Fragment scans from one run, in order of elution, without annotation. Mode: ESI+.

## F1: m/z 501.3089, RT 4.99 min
mass 424.478 | height 100
mass 451.502 | height 97
mass 99.046 | height 87
mass 425.873 | height 85
mass 332.894 | height 83
mass 370.964 | height 80
mass 453.936 | height 75
mass 443.292 | height 70
mass 302.978 | height 67
mass 498.495 | height 67
mass 154.930 | height 66
mass 386.878 | height 62
mass 350.793 | height 60
mass 342.851 | height 59
mass 427.826 | height 59
mass 389.348 | height 58
mass 368.876 | height 57
mass 393.805 | height 57

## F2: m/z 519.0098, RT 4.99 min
mass 507.494 | height 100
mass 498.481 | height 32
mass 517.267 | height 26
mass 243.899 | height 23
mass 329.877 | height 19
mass 455.841 | height 19
mass 187.958 | height 18
mass 474.837 | height 18
mass 302.835 | height 17
mass 500.994 | height 16
mass 448.798 | height 16
mass 261.166 | height 16
mass 451.505 | height 16
mass 404.479 | height 15
mass 284.886 | height 15
mass 341.940 | height 15
mass 124.117 | height 14
mass 461.786 | height 14

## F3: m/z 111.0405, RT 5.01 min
mass 97.030 | height 100
mass 100.032 | height 63
mass 111.041 | height 55
mass 109.041 | height 46
mass 91.028 | height 45
mass 88.023 | height 40
mass 74.977 | height 33
mass 97.050 | height 15
mass 100.064 | height 10
mass 90.912 | height 9

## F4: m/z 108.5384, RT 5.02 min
mass 100.032 | height 100
mass 77.999 | height 68
mass 86.025 | height 66
mass 88.022 | height 50
mass 89.964 | height 30

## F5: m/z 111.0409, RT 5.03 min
mass 99.025 | height 100
mass 87.009 | height 91
mass 79.021 | height 54
mass 88.025 | height 35

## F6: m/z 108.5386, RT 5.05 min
mass 98.512 | height 100
mass 99.531 | height 95
mass 87.003 | height 36
mass 90.525 | height 35
mass 97.032 | height 32
mass 106.499 | height 30
mass 87.506 | height 25
mass 99.037 | height 10
mass 79.162 | height 6
mass 79.386 | height 5

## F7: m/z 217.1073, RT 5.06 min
mass 217.105 | height 100
mass 212.234 | height 3

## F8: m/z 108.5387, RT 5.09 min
mass 97.028 | height 100
mass 95.939 | height 61
mass 96.012 | height 39

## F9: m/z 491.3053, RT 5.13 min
mass 491.301 | height 100
mass 117.093 | height 16
mass 103.074 | height 9
mass 488.296 | height 8
mass 177.111 | height 8
mass 488.796 | height 7
mass 139.083 | height 5
mass 205.145 | height 5
mass 213.112 | height 5
mass 192.955 | height 5
mass 403.864 | height 4
mass 477.526 | height 4
mass 391.233 | height 4
mass 191.165 | height 4
mass 488.830 | height 4
mass 158.090 | height 4
mass 231.140 | height 4
mass 315.167 | height 4

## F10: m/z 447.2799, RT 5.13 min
mass 447.274 | height 100
mass 117.090 | height 17
mass 445.267 | height 9
mass 444.759 | height 8
mass 345.219 | height 7
mass 444.363 | height 7
mass 271.936 | height 7
mass 182.098 | height 6
mass 231.124 | height 6
mass 147.102 | height 5
mass 356.202 | height 5
mass 213.114 | height 5
mass 359.870 | height 5
mass 373.229 | height 5
mass 410.838 | height 5
mass 235.990 | height 5
mass 422.849 | height 5
mass 111.117 | height 5

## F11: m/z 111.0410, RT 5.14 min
mass 88.023 | height 100
mass 97.029 | height 52
mass 79.018 | height 36
mass 87.004 | height 34
mass 102.035 | height 16
mass 91.024 | height 16
mass 96.008 | height 13
mass 89.945 | height 13
mass 74.977 | height 10
mass 103.129 | height 6
mass 103.108 | height 4
mass 100.029 | height 2

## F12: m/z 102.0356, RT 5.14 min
mass 84.961 | height 100
mass 88.025 | height 55
mass 79.019 | height 15
mass 97.029 | height 14
mass 100.033 | height 6

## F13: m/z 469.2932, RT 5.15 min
mass 469.288 | height 100
mass 209.139 | height 12
mass 467.278 | height 12
mass 466.776 | height 12
mass 338.144 | height 9
mass 133.090 | height 8
mass 162.119 | height 8
mass 103.078 | height 7
mass 466.272 | height 7
mass 417.842 | height 7
mass 316.856 | height 6
mass 284.889 | height 6
mass 434.529 | height 6
mass 328.923 | height 6
mass 118.096 | height 6
mass 380.883 | height 6
mass 263.881 | height 6
mass 395.031 | height 6

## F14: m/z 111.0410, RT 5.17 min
mass 99.013 | height 100
mass 100.032 | height 94
mass 96.010 | height 49
mass 79.020 | height 46
mass 91.031 | height 38
mass 88.028 | height 36

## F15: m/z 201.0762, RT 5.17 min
mass 201.077 | height 100
mass 156.969 | height 12
mass 183.066 | height 11
mass 166.933 | height 11
mass 184.966 | height 9
mass 189.083 | height 8
mass 189.909 | height 4

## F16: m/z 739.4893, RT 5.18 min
mass 739.482 | height 100
mass 626.776 | height 5
mass 629.729 | height 4
mass 604.876 | height 3
mass 460.328 | height 3
mass 736.516 | height 3
mass 649.750 | height 3
mass 659.312 | height 3
mass 264.189 | height 3
mass 477.320 | height 3
mass 221.132 | height 3
mass 432.776 | height 3
mass 445.360 | height 3
mass 567.159 | height 3
mass 519.290 | height 3
mass 658.449 | height 3
mass 263.129 | height 3
mass 726.435 | height 2

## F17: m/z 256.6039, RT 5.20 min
mass 236.088 | height 100
mass 245.096 | height 46
mass 135.080 | height 39
mass 254.100 | height 36
mass 178.054 | height 26
mass 227.079 | height 25
mass 119.082 | height 19
mass 245.203 | height 17
mass 245.248 | height 14
mass 157.055 | height 14
mass 216.946 | height 14
mass 177.004 | height 13
mass 234.955 | height 13
mass 203.025 | height 13
mass 255.102 | height 13
mass 234.046 | height 13
mass 179.052 | height 12
mass 155.005 | height 11

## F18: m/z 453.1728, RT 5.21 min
mass 453.172 | height 100
mass 103.077 | height 13
mass 293.121 | height 8
mass 386.776 | height 8
mass 415.829 | height 8
mass 101.057 | height 8
mass 277.168 | height 6
mass 409.265 | height 6
mass 136.080 | height 6
mass 277.147 | height 6
mass 435.816 | height 6
mass 161.111 | height 5
mass 212.903 | height 5
mass 303.896 | height 5
mass 177.108 | height 5
mass 327.828 | height 5
mass 417.970 | height 5
mass 226.119 | height 5

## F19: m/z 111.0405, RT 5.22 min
mass 88.025 | height 100
mass 97.029 | height 43
mass 74.930 | height 27
mass 106.934 | height 7

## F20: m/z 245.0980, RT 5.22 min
mass 107.085 | height 100
mass 141.073 | height 70
mass 214.148 | height 58
mass 135.083 | height 55
mass 232.167 | height 51
mass 138.970 | height 33
mass 124.088 | height 32
mass 243.212 | height 15

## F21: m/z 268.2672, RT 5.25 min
mass 268.264 | height 100
mass 250.938 | height 13
mass 194.911 | height 11
mass 175.092 | height 10
mass 233.065 | height 8
mass 239.934 | height 8
mass 184.872 | height 6
mass 248.973 | height 6
mass 162.995 | height 6
mass 195.094 | height 6
mass 259.991 | height 5
mass 231.926 | height 5
mass 235.197 | height 5
mass 249.907 | height 3
mass 248.946 | height 2

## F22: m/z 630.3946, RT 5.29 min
mass 630.386 | height 100
mass 627.891 | height 8
mass 628.401 | height 6
mass 117.092 | height 6
mass 627.369 | height 5
mass 221.127 | height 4
mass 87.063 | height 3
mass 117.107 | height 3
mass 209.132 | height 3
mass 410.305 | height 2
mass 369.868 | height 2
mass 382.871 | height 2
mass 373.246 | height 2
mass 85.067 | height 2
mass 235.159 | height 2
mass 590.767 | height 2
mass 457.866 | height 2
mass 359.870 | height 2

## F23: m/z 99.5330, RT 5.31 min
mass 88.025 | height 100
mass 97.030 | height 81
mass 79.016 | height 19
mass 87.010 | height 12
mass 97.062 | height 4

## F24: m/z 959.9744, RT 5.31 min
mass 959.977 | height 100
mass 759.163 | height 21
mass 458.343 | height 19
mass 656.425 | height 15
mass 701.687 | height 15
mass 735.005 | height 14
mass 492.977 | height 13
mass 481.260 | height 12
mass 722.362 | height 12
mass 812.226 | height 11
mass 654.701 | height 10
mass 848.594 | height 10
mass 849.146 | height 10
mass 809.127 | height 10
mass 943.890 | height 10
mass 848.644 | height 10
mass 271.081 | height 9
mass 325.113 | height 9

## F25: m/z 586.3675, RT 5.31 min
mass 586.360 | height 100
mass 583.360 | height 10
mass 117.094 | height 7
mass 103.077 | height 6
mass 583.892 | height 5
mass 147.103 | height 4
mass 584.378 | height 4
mass 584.356 | height 3
mass 567.808 | height 3
mass 566.786 | height 3
mass 512.127 | height 3
mass 407.445 | height 3
mass 575.432 | height 3
mass 335.135 | height 2
mass 452.340 | height 2
mass 400.346 | height 2
mass 147.125 | height 2
mass 533.842 | height 2

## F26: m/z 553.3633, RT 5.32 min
mass 103.077 | height 100
mass 117.091 | height 51
mass 551.318 | height 48
mass 147.105 | height 43
mass 551.813 | height 35
mass 133.087 | height 24
mass 297.198 | height 20
mass 520.321 | height 19
mass 550.327 | height 19
mass 239.936 | height 18
mass 161.123 | height 16
mass 187.092 | height 15
mass 165.106 | height 15
mass 550.829 | height 15
mass 516.481 | height 14
mass 401.315 | height 13
mass 158.098 | height 13
mass 415.206 | height 13

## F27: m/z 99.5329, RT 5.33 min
mass 88.025 | height 100
mass 79.017 | height 50
mass 80.993 | height 16
mass 97.008 | height 12
mass 97.028 | height 3

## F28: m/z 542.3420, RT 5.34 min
mass 542.335 | height 100
mass 103.077 | height 14
mass 539.322 | height 7
mass 539.858 | height 5
mass 117.091 | height 5
mass 147.101 | height 4
mass 89.056 | height 4
mass 540.352 | height 4
mass 352.873 | height 4
mass 539.834 | height 4
mass 133.087 | height 4
mass 373.217 | height 4
mass 177.118 | height 3
mass 428.950 | height 3
mass 498.806 | height 3
mass 505.778 | height 3
mass 87.081 | height 3
mass 401.261 | height 3

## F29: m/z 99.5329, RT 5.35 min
mass 97.029 | height 100
mass 88.024 | height 79
mass 79.019 | height 21
mass 96.008 | height 19
mass 87.007 | height 19
mass 97.005 | height 17

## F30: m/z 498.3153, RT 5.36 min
mass 498.309 | height 100
mass 117.090 | height 21
mass 495.801 | height 17
mass 495.300 | height 10
mass 147.102 | height 8
mass 285.163 | height 6
mass 378.865 | height 6
mass 387.226 | height 5
mass 361.877 | height 5
mass 493.304 | height 5
mass 448.830 | height 5
mass 454.239 | height 5
mass 179.118 | height 5
mass 322.380 | height 5
mass 471.146 | height 5
mass 211.136 | height 4
mass 376.199 | height 4
mass 448.501 | height 4

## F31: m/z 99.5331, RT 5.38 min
mass 88.025 | height 100
mass 79.019 | height 52
mass 97.029 | height 29
mass 85.863 | height 18
mass 78.997 | height 10
mass 91.029 | height 9
mass 79.103 | height 6
mass 79.057 | height 5
mass 80.995 | height 3

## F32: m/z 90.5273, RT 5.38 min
mass 88.024 | height 100
mass 79.021 | height 46
mass 88.006 | height 26

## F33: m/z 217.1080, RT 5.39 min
mass 105.034 | height 100
mass 195.049 | height 68
mass 185.053 | height 47
mass 209.064 | height 38
mass 160.994 | height 29
mass 199.072 | height 29
mass 152.952 | height 29
mass 190.147 | height 26
mass 192.959 | height 22
mass 197.983 | height 22
mass 200.940 | height 22
mass 211.204 | height 21
mass 197.017 | height 18
mass 200.963 | height 8

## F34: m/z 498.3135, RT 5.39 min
mass 498.311 | height 100
mass 103.079 | height 32
mass 117.091 | height 24
mass 161.121 | height 18
mass 496.303 | height 16
mass 147.101 | height 15
mass 131.106 | height 15
mass 235.160 | height 15
mass 385.793 | height 15
mass 177.117 | height 15
mass 194.128 | height 14
mass 314.833 | height 13
mass 495.331 | height 12
mass 89.062 | height 12
mass 129.094 | height 12
mass 370.882 | height 12
mass 399.854 | height 12
mass 450.482 | height 11

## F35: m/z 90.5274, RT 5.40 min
mass 88.024 | height 100
mass 90.525 | height 6

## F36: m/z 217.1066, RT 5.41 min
mass 217.104 | height 100
mass 105.033 | height 20
mass 215.022 | height 13
mass 179.001 | height 11
mass 195.051 | height 7
mass 184.961 | height 7
mass 204.066 | height 6
mass 174.976 | height 6
mass 189.047 | height 3
mass 173.165 | height 1

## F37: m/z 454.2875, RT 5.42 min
mass 454.283 | height 100
mass 377.885 | height 21
mass 427.336 | height 20
mass 193.952 | height 18
mass 89.058 | height 18
mass 452.273 | height 18
mass 381.806 | height 18
mass 205.157 | height 17
mass 191.125 | height 17
mass 235.150 | height 16
mass 239.170 | height 16
mass 121.086 | height 16
mass 135.090 | height 15
mass 305.070 | height 15
mass 387.849 | height 15
mass 178.121 | height 15
mass 281.920 | height 14
mass 421.840 | height 14

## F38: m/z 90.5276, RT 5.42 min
mass 88.024 | height 100
mass 78.990 | height 23
mass 79.015 | height 20
mass 82.001 | height 3

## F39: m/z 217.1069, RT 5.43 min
mass 217.107 | height 100
mass 105.031 | height 16
mass 170.976 | height 8
mass 204.946 | height 7
mass 175.122 | height 6
mass 174.973 | height 5
mass 209.032 | height 2
mass 209.212 | height 2
mass 163.908 | height 2

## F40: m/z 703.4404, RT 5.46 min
mass 703.434 | height 100
mass 701.431 | height 11
mass 700.949 | height 9
mass 700.423 | height 6
mass 621.768 | height 5
mass 588.310 | height 4
mass 701.553 | height 4
mass 332.879 | height 3
mass 681.934 | height 3
mass 87.079 | height 3
mass 421.192 | height 3
mass 291.245 | height 3
mass 615.007 | height 3
mass 668.873 | height 3
mass 229.129 | height 3
mass 635.875 | height 3
mass 240.151 | height 3
mass 525.819 | height 3

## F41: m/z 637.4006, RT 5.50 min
mass 637.395 | height 100
mass 635.404 | height 13
mass 634.902 | height 5
mass 634.383 | height 5
mass 133.083 | height 3
mass 572.495 | height 3
mass 573.258 | height 3
mass 253.152 | height 3
mass 252.175 | height 3
mass 485.426 | height 3
mass 394.031 | height 2
mass 535.268 | height 2
mass 339.248 | height 2
mass 635.028 | height 2
mass 374.202 | height 2
mass 494.298 | height 2
mass 635.310 | height 2
mass 381.891 | height 2

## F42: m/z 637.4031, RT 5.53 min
mass 637.394 | height 100
mass 635.406 | height 21
mass 634.381 | height 20
mass 599.069 | height 12
mass 133.087 | height 12
mass 117.100 | height 9
mass 522.079 | height 9
mass 498.676 | height 9
mass 388.880 | height 9
mass 634.541 | height 9
mass 634.916 | height 9
mass 536.112 | height 8
mass 625.699 | height 8
mass 172.143 | height 8
mass 335.183 | height 8
mass 590.327 | height 7
mass 209.133 | height 7
mass 175.126 | height 7

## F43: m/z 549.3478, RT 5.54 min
mass 549.341 | height 100
mass 103.076 | height 14
mass 546.337 | height 10
mass 117.092 | height 9
mass 147.101 | height 7
mass 133.085 | height 7
mass 546.839 | height 6
mass 547.344 | height 6
mass 177.110 | height 6
mass 89.061 | height 4
mass 299.181 | height 4
mass 249.165 | height 3
mass 497.334 | height 3
mass 546.153 | height 3
mass 206.145 | height 3
mass 265.167 | height 3
mass 527.497 | height 3
mass 238.156 | height 3

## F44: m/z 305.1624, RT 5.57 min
mass 184.937 | height 100
mass 303.178 | height 80
mass 303.195 | height 78
mass 139.053 | height 76
mass 303.310 | height 74
mass 198.076 | height 61
mass 284.942 | height 48
mass 265.127 | height 18

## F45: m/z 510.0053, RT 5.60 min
mass 498.496 | height 100
mass 133.085 | height 87
mass 233.126 | height 86
mass 498.982 | height 86
mass 103.076 | height 80
mass 507.517 | height 76
mass 466.781 | height 72
mass 432.262 | height 70
mass 507.817 | height 67
mass 191.128 | height 61
mass 227.128 | height 60
mass 263.891 | height 60
mass 199.095 | height 59
mass 177.112 | height 56
mass 250.037 | height 55
mass 206.106 | height 55
mass 259.085 | height 55
mass 268.263 | height 54

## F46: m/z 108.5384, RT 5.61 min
mass 88.025 | height 100
mass 95.034 | height 54
mass 107.023 | height 41
mass 97.933 | height 31
mass 98.939 | height 8

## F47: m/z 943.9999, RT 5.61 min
mass 943.993 | height 100
mass 712.092 | height 4
mass 827.631 | height 3
mass 762.670 | height 3
mass 125.096 | height 3
mass 569.814 | height 3
mass 742.502 | height 2
mass 830.833 | height 2
mass 554.258 | height 2
mass 941.923 | height 2
mass 397.122 | height 2
mass 651.282 | height 2
mass 730.684 | height 2
mass 931.131 | height 2
mass 846.072 | height 2
mass 761.313 | height 2
mass 767.601 | height 2
mass 575.705 | height 2

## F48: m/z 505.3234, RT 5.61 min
mass 505.317 | height 100
mass 268.265 | height 92
mass 503.426 | height 50
mass 133.087 | height 25
mass 502.310 | height 22
mass 503.329 | height 17
mass 502.809 | height 16
mass 296.841 | height 13
mass 213.135 | height 12
mass 322.888 | height 11
mass 398.856 | height 10
mass 424.239 | height 10
mass 333.825 | height 10
mass 486.837 | height 10
mass 89.062 | height 9
mass 117.090 | height 9
mass 335.330 | height 9
mass 177.110 | height 9

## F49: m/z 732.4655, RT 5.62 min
mass 732.457 | height 100
mass 729.990 | height 14
mass 729.466 | height 9
mass 347.207 | height 9
mass 381.024 | height 7
mass 686.405 | height 7
mass 608.367 | height 7
mass 435.789 | height 7
mass 605.424 | height 7
mass 129.089 | height 7
mass 543.824 | height 7
mass 643.072 | height 7
mass 518.793 | height 6
mass 175.130 | height 6
mass 337.216 | height 6
mass 618.037 | height 6
mass 451.324 | height 5
mass 162.121 | height 5

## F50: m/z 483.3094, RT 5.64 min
mass 483.306 | height 100
mass 481.295 | height 25
mass 428.855 | height 15
mass 370.355 | height 15
mass 464.874 | height 13
mass 259.150 | height 12
mass 301.914 | height 12
mass 480.295 | height 12
mass 276.909 | height 11
mass 207.094 | height 11
mass 359.870 | height 11
mass 194.123 | height 10
mass 401.788 | height 10
mass 444.756 | height 10
mass 462.167 | height 10
mass 392.818 | height 10
mass 247.877 | height 9
mass 350.887 | height 9

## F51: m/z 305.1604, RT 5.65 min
mass 305.157 | height 100
mass 212.241 | height 12
mass 233.112 | height 11
mass 303.131 | height 8
mass 205.919 | height 7
mass 91.057 | height 6
mass 268.948 | height 6
mass 245.079 | height 5

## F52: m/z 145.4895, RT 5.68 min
mass 142.981 | height 100
mass 115.969 | height 93
mass 121.966 | height 42
mass 133.972 | height 34
mass 97.959 | height 30
mass 123.017 | height 30
mass 128.974 | height 28
mass 86.969 | height 28

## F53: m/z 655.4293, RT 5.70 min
mass 622.392 | height 100
mass 653.347 | height 75
mass 161.120 | height 71
mass 177.112 | height 71
mass 653.870 | height 70
mass 576.453 | height 59
mass 553.785 | height 44
mass 117.094 | height 41
mass 191.131 | height 41
mass 130.121 | height 40
mass 623.409 | height 39
mass 491.156 | height 38
mass 209.125 | height 38
mass 446.844 | height 36
mass 466.865 | height 36
mass 143.109 | height 35
mass 447.255 | height 33
mass 569.936 | height 33

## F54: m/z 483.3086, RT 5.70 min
mass 481.288 | height 100
mass 311.917 | height 43
mass 318.133 | height 40
mass 253.918 | height 36
mass 372.792 | height 32
mass 365.801 | height 32
mass 393.102 | height 30
mass 419.333 | height 30
mass 475.222 | height 28
mass 398.850 | height 28
mass 448.855 | height 28
mass 305.853 | height 27
mass 473.476 | height 26
mass 469.850 | height 26
mass 366.866 | height 25
mass 395.823 | height 24
mass 446.988 | height 24
mass 436.821 | height 24

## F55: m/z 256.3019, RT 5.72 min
mass 87.082 | height 100
mass 218.913 | height 90
mass 222.918 | height 70
mass 238.952 | height 55
mass 199.164 | height 52
mass 98.975 | height 51
mass 234.932 | height 51
mass 122.971 | height 40
mass 237.960 | height 32

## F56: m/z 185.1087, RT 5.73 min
mass 164.022 | height 100
mass 95.087 | height 94
mass 142.983 | height 71
mass 183.205 | height 70
mass 109.991 | height 67
mass 183.087 | height 61
mass 183.175 | height 60
mass 182.107 | height 59
mass 183.044 | height 49
mass 84.958 | height 45
mass 97.992 | height 39
mass 163.983 | height 39
mass 116.001 | height 36
mass 146.019 | height 35
mass 183.107 | height 34
mass 98.996 | height 13

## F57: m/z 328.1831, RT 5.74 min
mass 328.181 | height 100
mass 302.199 | height 52
mass 284.190 | height 32
mass 310.171 | height 11
mass 230.929 | height 11
mass 266.174 | height 10
mass 320.217 | height 10
mass 223.135 | height 8
mass 277.165 | height 6
mass 291.895 | height 6
mass 233.077 | height 5
mass 268.308 | height 5
mass 259.155 | height 5
mass 267.178 | height 5
mass 303.203 | height 5
mass 319.175 | height 5
mass 285.194 | height 4
mass 299.917 | height 4

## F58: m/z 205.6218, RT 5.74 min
mass 182.034 | height 100
mass 146.010 | height 82
mass 128.004 | height 80
mass 163.964 | height 59
mass 183.172 | height 56
mass 185.103 | height 56
mass 183.106 | height 54
mass 165.104 | height 52
mass 176.109 | height 49
mass 187.044 | height 49
mass 124.123 | height 48
mass 192.105 | height 48
mass 186.112 | height 43
mass 188.023 | height 41
mass 96.090 | height 41
mass 109.104 | height 38
mass 194.112 | height 36
mass 178.119 | height 32

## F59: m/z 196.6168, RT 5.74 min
mass 182.033 | height 100
mass 183.176 | height 41
mass 164.025 | height 26
mass 187.038 | height 25
mass 183.106 | height 25
mass 146.014 | height 22
mass 169.029 | height 21
mass 192.106 | height 21
mass 166.956 | height 18
mass 98.995 | height 17
mass 167.919 | height 17
mass 85.104 | height 17
mass 109.100 | height 16
mass 97.992 | height 16
mass 184.107 | height 15
mass 178.001 | height 14
mass 95.085 | height 13
mass 84.969 | height 13

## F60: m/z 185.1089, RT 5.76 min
mass 95.085 | height 100
mass 182.041 | height 78
mass 181.971 | height 76
mass 179.030 | height 65
mass 146.016 | height 55
mass 142.989 | height 53
mass 134.939 | height 50
mass 97.983 | height 40
mass 183.182 | height 39
mass 100.979 | height 38
mass 166.193 | height 38
mass 164.023 | height 33
mass 96.993 | height 30
mass 157.886 | height 23
mass 148.030 | height 13
mass 183.212 | height 10
mass 164.947 | height 9

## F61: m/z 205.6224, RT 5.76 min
mass 183.177 | height 100
mass 194.111 | height 81
mass 182.032 | height 76
mass 128.004 | height 72
mass 146.009 | height 59
mass 183.105 | height 56
mass 131.972 | height 45
mass 200.044 | height 44
mass 164.022 | height 42
mass 193.103 | height 38
mass 187.040 | height 37
mass 176.104 | height 35
mass 184.035 | height 30
mass 187.186 | height 26
mass 204.111 | height 24
mass 123.119 | height 22
mass 165.065 | height 21
mass 148.013 | height 18

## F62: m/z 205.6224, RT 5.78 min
mass 186.992 | height 100
mass 198.044 | height 74
mass 175.956 | height 73
mass 194.113 | height 68
mass 182.035 | height 67
mass 188.978 | height 49
mass 134.010 | height 35
mass 185.103 | height 23
mass 200.800 | height 17

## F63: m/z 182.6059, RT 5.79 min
mass 159.970 | height 100
mass 83.087 | height 51
mass 141.059 | height 45
mass 141.964 | height 42
mass 177.976 | height 37
mass 172.972 | height 36
mass 122.104 | height 33
mass 164.945 | height 29
mass 124.053 | height 21

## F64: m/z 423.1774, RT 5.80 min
mass 423.171 | height 100
mass 405.161 | height 96
mass 387.158 | height 12
mass 240.984 | height 11
mass 258.998 | height 11
mass 406.164 | height 8
mass 369.136 | height 7
mass 277.006 | height 7
mass 351.134 | height 6
mass 405.234 | height 6
mass 357.858 | height 5
mass 420.914 | height 5
mass 136.927 | height 5
mass 103.074 | height 5
mass 295.011 | height 5
mass 407.157 | height 4
mass 405.440 | height 4
mass 278.014 | height 4

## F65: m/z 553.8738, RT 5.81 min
mass 147.103 | height 100
mass 103.078 | height 93
mass 363.163 | height 84
mass 353.840 | height 75
mass 484.744 | height 72
mass 536.455 | height 70
mass 328.175 | height 64
mass 177.111 | height 63
mass 324.353 | height 59
mass 350.881 | height 59
mass 346.705 | height 57
mass 550.644 | height 55
mass 457.845 | height 55
mass 493.796 | height 55
mass 249.173 | height 54
mass 117.098 | height 53
mass 347.240 | height 52
mass 517.217 | height 51

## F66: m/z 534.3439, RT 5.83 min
mass 534.336 | height 100
mass 532.332 | height 30
mass 147.100 | height 17
mass 176.122 | height 13
mass 358.920 | height 13
mass 396.850 | height 13
mass 469.467 | height 12
mass 101.058 | height 11
mass 280.937 | height 11
mass 349.219 | height 11
mass 531.869 | height 11
mass 417.852 | height 10
mass 513.965 | height 10
mass 346.846 | height 10
mass 491.313 | height 9
mass 337.231 | height 9
mass 363.848 | height 9
mass 491.954 | height 9

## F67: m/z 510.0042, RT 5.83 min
mass 507.504 | height 100
mass 498.500 | height 88
mass 508.004 | height 61
mass 507.302 | height 59
mass 503.267 | height 43
mass 177.108 | height 34
mass 498.606 | height 32
mass 507.941 | height 31
mass 472.809 | height 30
mass 305.847 | height 30
mass 451.501 | height 30
mass 343.207 | height 30
mass 422.500 | height 30
mass 377.872 | height 29
mass 508.262 | height 28
mass 301.917 | height 28
mass 317.355 | height 27
mass 175.130 | height 26

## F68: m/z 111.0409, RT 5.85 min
mass 79.020 | height 100
mass 97.030 | height 75
mass 87.004 | height 43
mass 88.025 | height 41
mass 109.035 | height 38
mass 98.024 | height 33
mass 100.032 | height 17

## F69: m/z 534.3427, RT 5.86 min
mass 534.339 | height 100
mass 531.836 | height 18
mass 333.857 | height 13
mass 272.931 | height 12
mass 343.219 | height 11
mass 320.878 | height 11
mass 103.079 | height 10
mass 512.801 | height 10
mass 369.932 | height 10
mass 191.165 | height 10
mass 523.243 | height 9
mass 390.939 | height 9
mass 357.790 | height 9
mass 531.361 | height 9
mass 470.788 | height 9
mass 473.310 | height 8
mass 256.235 | height 8
mass 520.512 | height 8

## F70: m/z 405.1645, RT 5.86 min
mass 241.942 | height 100
mass 223.095 | height 62
mass 255.126 | height 59
mass 376.005 | height 54
mass 378.865 | height 50
mass 265.311 | height 47
mass 368.872 | height 44
mass 346.812 | height 44
mass 172.165 | height 43
mass 386.014 | height 41
mass 389.088 | height 41
mass 390.853 | height 41
mass 277.016 | height 41
mass 301.825 | height 41
mass 388.892 | height 41
mass 373.141 | height 40
mass 241.141 | height 39
mass 252.864 | height 39

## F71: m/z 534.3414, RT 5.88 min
mass 464.808 | height 100
mass 269.154 | height 72
mass 351.859 | height 72
mass 420.336 | height 71
mass 399.858 | height 66
mass 398.848 | height 63
mass 244.912 | height 60
mass 517.953 | height 60
mass 203.106 | height 56
mass 117.090 | height 56
mass 472.513 | height 55
mass 377.882 | height 54
mass 438.829 | height 54
mass 280.928 | height 53
mass 525.940 | height 52
mass 89.064 | height 51
mass 420.982 | height 50
mass 358.419 | height 48

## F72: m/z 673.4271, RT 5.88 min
mass 673.420 | height 100
mass 670.931 | height 16
mass 671.451 | height 14
mass 659.126 | height 8
mass 202.127 | height 7
mass 449.338 | height 7
mass 207.047 | height 7
mass 203.149 | height 7
mass 133.084 | height 7
mass 228.200 | height 7
mass 566.338 | height 6
mass 237.104 | height 6
mass 380.874 | height 6
mass 347.139 | height 6
mass 567.795 | height 6
mass 313.208 | height 6
mass 634.363 | height 5
mass 449.299 | height 5

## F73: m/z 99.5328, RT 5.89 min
mass 88.025 | height 100
mass 97.033 | height 39
mass 79.019 | height 20
mass 83.103 | height 7
mass 96.863 | height 5
mass 88.098 | height 4

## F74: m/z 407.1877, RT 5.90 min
mass 223.928 | height 100
mass 242.940 | height 77
mass 387.156 | height 70
mass 382.187 | height 61
mass 405.167 | height 55
mass 366.213 | height 52
mass 334.865 | height 51
mass 351.131 | height 51
mass 232.932 | height 43
mass 350.876 | height 42
mass 390.900 | height 41
mass 388.157 | height 41
mass 367.885 | height 40
mass 357.864 | height 39
mass 358.341 | height 38
mass 177.163 | height 36
mass 355.118 | height 35
mass 336.877 | height 34

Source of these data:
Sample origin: Homo sapiens
MS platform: maXis
Material: facial skin swab
Method: C18 reverse phase, ESI positive, maXis
Clinical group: healthy
Extract: ethanol-water 1:1
Title: Shiseido skin samples
Tags: skin, beauty products
Repository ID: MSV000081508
